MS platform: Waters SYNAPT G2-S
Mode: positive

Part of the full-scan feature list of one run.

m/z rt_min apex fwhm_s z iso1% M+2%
526.3265 12.60 4.5e4 17 - - -
528.4079 12.66 3.9e5 17 - - -
572.4343 12.66 3.0e5 17 - - -
616.3426 12.66 2.8e5 12 - - -
616.4597 12.66 1.5e5 14 - - -
401.2859 12.66 1.1e5 17 - - -
566.3188 12.66 1.0e5 14 1 28 -
489.3377 12.66 4.7e4 17 - - -
133.0859 12.66 3.2e4 17 - - -
284.3304 12.66 2.9e4 17 - - -
279.2311 12.66 2.7e4 25 - - -
505.3096 12.66 1.7e4 34 - - -
461.2848 12.66 1.4e4 21 - - -
547.3474 12.66 8.5e3 26 - - -
184.0733 12.74 2.1e6 17 1 5 1
518.3194 12.74 6.5e5 21 1 23 -
534.2929 12.74 7.9e4 26 - - -
313.2731 12.74 7.2e4 14 1 19 -
599.4365 12.74 7.1e4 17 1 28 -
124.9999 12.74 5.4e4 17 - - -
508.3372 12.74 3.2e4 21 - - -
240.0984 12.74 8.4e3 22 - - -
568.3354 12.81 7.1e5 17 1 26 -
504.3050 12.81 3.0e4 21 - - -
454.2909 12.81 1.1e4 21 - - -
496.3389 12.89 8.9e6 21 1 48 8
478.3272 12.89 1.0e6 21 1 24 -
104.1069 12.89 2.9e5 21 1 5 -
459.2463 12.89 7.1e4 16 1 20 -
570.2797 12.95 4.2e5 16 1 27 5
339.2885 12.95 2.0e5 17 1 19 -
502.2881 12.95 1.1e5 17 - - -
592.2615 12.95 9.6e4 25 1 28 6
552.2692 12.95 8.7e4 21 - - -
465.2378 12.95 1.4e4 21 - - -
608.2351 12.95 1.2e4 21 - - -
601.2746 12.95 8.1e3 21 - - -
522.3539 13.01 8.8e6 16 1 51 9
504.3422 13.01 6.6e5 16 1 25 -
544.3346 13.01 4.3e5 16 1 23 -
485.2612 13.01 5.9e4 16 1 24 -
560.3081 13.01 5.8e4 16 1 27 -
510.3532 13.10 5.6e5 17 1 24 4
546.2801 13.10 3.9e5 14 1 25 4
482.3582 13.10 3.5e5 17 - - -
528.2694 13.10 1.1e5 14 1 26 -
568.2617 13.10 9.8e4 14 1 25 -
361.2723 13.10 5.9e4 21 1 23 -
106.0498 13.10 4.2e4 17 - - -
441.2381 13.10 3.6e4 14 1 23 -
269.2256 13.10 1.4e4 30 1 21 -
374.2679 13.10 1.2e4 14 - - -
522.2801 13.10 8.3e3 17 - - -
548.3685 13.16 6.4e5 17 1 27 5
508.3738 13.16 2.1e5 12 1 26 -
764.5194 13.16 2.0e5 23 1 43 25
570.3502 13.16 7.9e4 17 - - -
532.3347 13.16 6.6e4 21 1 27 -
623.5004 13.16 6.3e4 30 1 43 11
530.3564 13.16 4.2e4 12 1 30 -
732.5485 13.16 3.4e4 30 1 40 -
786.5014 13.16 2.7e4 35 1 47 -
758.5661 13.24 2.3e6 30 1 43 11
756.5506 13.24 5.9e5 26 1 42 -
794.5063 13.24 5.2e4 35 - - -
730.5345 13.24 2.8e4 26 1 43 -
117.0698 13.24 1.5e4 26 - - -
818.5068 13.24 1.3e4 39 1 54 -
494.3221 13.24 1.2e4 18 - - -
782.5652 13.30 1.2e6 30 1 40 -
644.3744 13.30 1.7e5 18 1 30 -
536.3685 13.30 1.3e5 18 1 27 -
790.5342 13.30 1.0e5 25 1 45 14
311.2363 13.30 4.2e4 18 - - -
649.5157 13.30 2.8e4 25 1 46 13
558.3500 13.30 2.3e4 18 - - -
293.2256 13.30 1.3e4 26 - - -
184.0731 13.39 8.9e5 16 1 4 -
768.5499 13.39 4.2e4 39 1 45 -
287.2361 13.39 2.9e4 30 - - -
124.9998 13.39 2.2e4 25 - - -
812.5164 13.39 1.9e4 30 1 51 -
795.5672 13.39 1.2e4 90 - - -
804.5478 13.45 8.1e5 18 1 44 -
303.2312 13.45 3.9e5 30 - - -
778.5323 13.45 3.3e5 26 1 43 -
820.5215 13.45 1.3e5 26 1 41 -
341.3040 13.45 1.1e5 21 1 21 -
802.5319 13.45 7.7e4 30 1 45 -
504.3033 13.45 2.6e4 16 1 25 -
745.4743 13.45 2.4e4 21 1 54 -
754.5311 13.45 1.7e4 26 - - -
752.5167 13.45 1.5e4 34 1 43 -
436.3526 13.45 1.1e4 12 - - -
788.5050 13.45 1.0e4 30 - - -
301.2152 13.45 9.9e3 13 - - -
807.5016 13.45 8.2e3 39 - - -
524.3692 13.51 8.6e6 21 1 50 8
506.3581 13.51 7.1e5 16 1 25 4
104.1069 13.51 1.8e5 12 - - -
